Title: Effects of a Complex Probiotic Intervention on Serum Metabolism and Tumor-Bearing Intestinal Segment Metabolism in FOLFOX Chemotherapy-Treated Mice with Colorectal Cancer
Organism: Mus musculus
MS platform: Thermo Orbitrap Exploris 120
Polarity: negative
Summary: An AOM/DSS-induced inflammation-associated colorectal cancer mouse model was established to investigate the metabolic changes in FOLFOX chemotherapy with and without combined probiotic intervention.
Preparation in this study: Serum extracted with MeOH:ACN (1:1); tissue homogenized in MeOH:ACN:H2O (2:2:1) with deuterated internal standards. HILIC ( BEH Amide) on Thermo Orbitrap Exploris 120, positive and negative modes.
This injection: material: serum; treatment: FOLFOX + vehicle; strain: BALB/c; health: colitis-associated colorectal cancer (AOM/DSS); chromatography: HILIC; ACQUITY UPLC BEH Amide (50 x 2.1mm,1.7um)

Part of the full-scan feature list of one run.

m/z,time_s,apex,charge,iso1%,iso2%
291.094,158,9.9e4,-,-,-
269.086,158,9.0e4,-,-,-
267.082,158,8.1e4,-,-,-
234.998,158,8.0e4,-,-,-
324.092,158,6.4e4,-,-,-
157.025,158,5.9e4,-,-,-
288.961,158,5.7e4,-,-,-
237.972,158,5.5e4,-,-,-
217.107,158,5.3e4,-,-,-
316.117,158,4.8e4,-,-,-
313.168,158,4.6e4,-,-,-
183.076,158,4.4e4,-,-,-
170.079,158,4.0e4,-,-,-
198.089,158,3.9e4,-,-,-
173.047,158,3.0e4,-,-,-
189.066,158,1.2e6,1,11,-
179.055,158,1.1e6,1,7,-
165.033,158,3.2e5,-,-,-
87.020,158,2.9e5,-,-,-
200.092,158,2.2e5,-,-,-
191.019,158,2.1e5,-,-,-
277.072,158,2.0e5,-,-,-
247.165,158,1.4e5,-,-,-
439.191,158,1.4e5,-,-,-
374.144,158,1.2e5,-,-,-
384.197,158,1.2e5,-,-,-
267.122,158,1.1e5,-,-,-
410.146,158,1.1e5,-,-,-
365.087,158,1.1e5,-,-,-
209.065,158,1.1e5,-,-,-
207.076,158,9.5e4,-,-,-
71.013,158,8.9e4,-,-,-
286.964,158,8.8e4,-,-,-
263.057,158,8.4e4,-,-,-
154.061,158,8.1e4,-,-,-
177.039,158,7.0e4,-,-,-
232.064,158,6.9e4,-,-,-
113.035,158,6.2e4,-,-,-
342.118,158,6.1e4,-,-,-
473.237,158,5.5e4,-,-,-
163.024,158,5.5e4,-,-,-
199.169,158,5.5e4,-,-,-
255.249,158,5.2e4,-,-,-
425.107,158,5.0e4,-,-,-
217.061,158,5.0e4,-,-,-
335.078,158,4.7e4,-,-,-
195.050,158,4.4e4,-,-,-
205.051,158,4.4e4,-,-,-
123.019,158,4.3e4,-,-,-
145.098,158,4.1e4,-,-,-
155.020,158,3.7e4,-,-,-
285.093,158,3.5e4,-,-,-
396.150,158,3.3e4,-,-,-
260.058,158,3.2e4,-,-,-
176.092,159,1.2e6,-,-,-
437.212,159,9.5e5,-,-,-
398.165,159,8.0e5,1,14,-
215.032,159,6.7e5,-,-,-
322.075,159,5.2e5,-,-,-
283.028,159,3.9e5,-,-,-
188.082,159,2.7e5,-,-,-
303.079,159,2.4e5,-,-,-
428.175,159,2.3e5,-,-,-
217.029,159,2.1e5,-,-,-
193.034,159,1.8e5,-,-,-
88.040,159,1.8e5,-,-,-
185.012,159,1.6e5,-,-,-
300.105,159,1.6e5,-,-,-
102.056,159,1.5e5,-,-,-
254.079,159,1.4e5,-,-,-
321.079,159,1.3e5,-,-,-
244.098,159,1.3e5,-,-,-
481.202,159,1.1e5,-,-,-
282.032,159,9.5e4,-,-,-
313.039,159,8.5e4,-,-,-
337.093,159,8.1e4,-,-,-
306.129,159,8.0e4,-,-,-
364.123,159,7.8e4,-,-,-
146.081,159,7.6e4,-,-,-
147.029,159,7.3e4,-,-,-
190.050,159,7.3e4,-,-,-
497.197,159,7.2e4,-,-,-
114.019,159,6.8e4,-,-,-
396.117,159,6.2e4,-,-,-
251.077,159,6.0e4,-,-,-
325.076,159,5.7e4,-,-,-
276.076,159,5.2e4,-,-,-
172.957,159,4.5e4,-,-,-
200.103,159,4.2e4,-,-,-
158.045,159,4.2e4,-,-,-
173.008,159,4.1e4,-,-,-
435.251,159,3.7e4,-,-,-
281.098,160,1.2e6,1,11,-
397.114,160,2.4e5,-,-,-
128.071,160,1.8e5,-,-,-
457.234,160,1.5e5,1,26,-
154.036,160,1.5e5,-,-,-
188.092,160,1.2e5,-,-,-
336.134,160,1.0e5,-,-,-
159.055,160,8.6e4,-,-,-
199.057,160,8.2e4,-,-,-
440.177,160,3.2e4,-,-,-
146.045,160,1.7e5,-,-,-
219.976,160,9.5e4,-,-,-
381.083,160,9.2e4,-,-,-
143.991,160,6.6e4,-,-,-
245.042,161,1.9e5,1,11,31
332.152,161,1.2e5,-,-,-
316.060,161,1.1e5,-,-,-
236.003,161,5.9e4,-,-,-
119.946,161,4.3e4,-,-,-
437.266,161,3.4e4,-,-,-
255.046,161,3.4e4,-,-,-
325.087,162,1.7e6,1,12,3
181.047,162,1.0e6,1,6,-
272.061,162,7.4e5,1,7,-
203.045,162,1.5e5,-,-,-
311.221,162,1.1e5,-,-,-
138.041,162,9.6e4,-,-,-
409.234,162,9.1e4,1,26,-
230.102,162,6.8e4,-,-,-
330.030,162,4.5e4,-,-,-
244.042,162,6.0e5,-,-,-
299.072,162,5.0e5,1,9,-
433.234,162,3.4e5,1,24,-
254.014,162,2.5e5,-,-,-
330.136,162,1.1e5,-,-,-
370.077,162,6.6e4,-,-,-
148.970,162,3.6e4,-,-,-
139.025,163,4.6e5,-,-,-
130.080,163,1.4e5,-,-,-
130.082,163,1.4e5,-,-,-
303.093,163,9.9e4,-,-,-
289.079,163,6.0e4,-,-,-
225.926,163,6.0e4,-,-,-
171.040,163,5.3e4,-,-,-
313.055,163,4.4e4,-,-,-
356.170,163,3.0e4,-,-,-
209.948,164,8.3e5,1,11,14
364.085,164,1.1e5,-,-,-
134.894,164,7.1e4,-,-,-
204.013,164,4.9e4,-,-,-
194.905,164,3.5e4,-,-,-
263.037,164,3.0e4,-,-,-
197.117,164,2.9e4,-,-,-
116.035,164,1.6e6,-,-,-
165.005,164,1.3e6,1,7,-
267.008,164,7.2e5,1,5,-
608.046,164,4.7e5,-,-,-
592.072,164,4.3e5,-,-,-
488.003,164,3.5e5,-,-,-
472.029,164,3.1e5,-,-,-
282.982,164,1.2e5,-,-,-
503.977,164,1.0e5,-,-,-
445.131,164,1.0e5,-,-,-
463.037,164,7.7e4,-,-,-
419.115,164,5.9e4,-,-,-
342.994,164,5.4e4,-,-,-
468.169,164,4.2e4,-,-,-
460.984,164,3.8e4,-,-,-
411.093,164,3.7e4,-,-,-
351.985,164,3.6e4,-,-,-
387.051,165,1.2e6,1,13,-
160.061,165,7.3e5,-,-,-
403.025,165,6.0e5,1,12,-
259.012,165,2.7e5,-,-,-
461.125,165,1.9e5,-,-,-
74.024,165,1.8e5,-,-,-
71.013,165,1.6e5,-,-,-
295.154,165,8.6e4,-,-,-
469.054,165,6.7e4,-,-,-
485.028,165,5.6e4,-,-,-
750.911,165,5.3e4,-,-,-
545.039,165,5.2e4,-,-,-
409.033,165,5.2e4,-,-,-
567.030,165,3.1e4,-,-,-
369.119,166,1.4e6,1,14,-
181.071,166,7.7e5,1,6,-
277.072,166,4.6e5,1,11,-
144.066,166,3.5e5,-,-,-
244.066,166,3.4e5,-,-,-
217.047,166,3.3e5,-,-,-
229.118,166,2.6e5,-,-,-
397.114,166,2.0e5,1,33,-
340.019,166,1.9e5,-,-,-
276.076,166,1.2e5,-,-,-
572.125,166,1.1e5,-,-,-
349.049,166,6.5e4,-,-,-
425.008,166,6.3e4,-,-,-
239.989,166,5.7e4,-,-,-
325.076,166,4.2e4,-,-,-
346.024,166,3.5e4,-,-,-
279.929,166,3.0e4,-,-,-
179.020,166,5.7e5,-,-,-
87.008,166,3.2e5,-,-,-
183.028,166,3.1e5,-,-,-
203.022,166,1.5e5,-,-,-
142.050,166,1.5e5,-,-,-
340.123,166,1.2e5,-,-,-
422.022,166,1.1e5,-,-,-
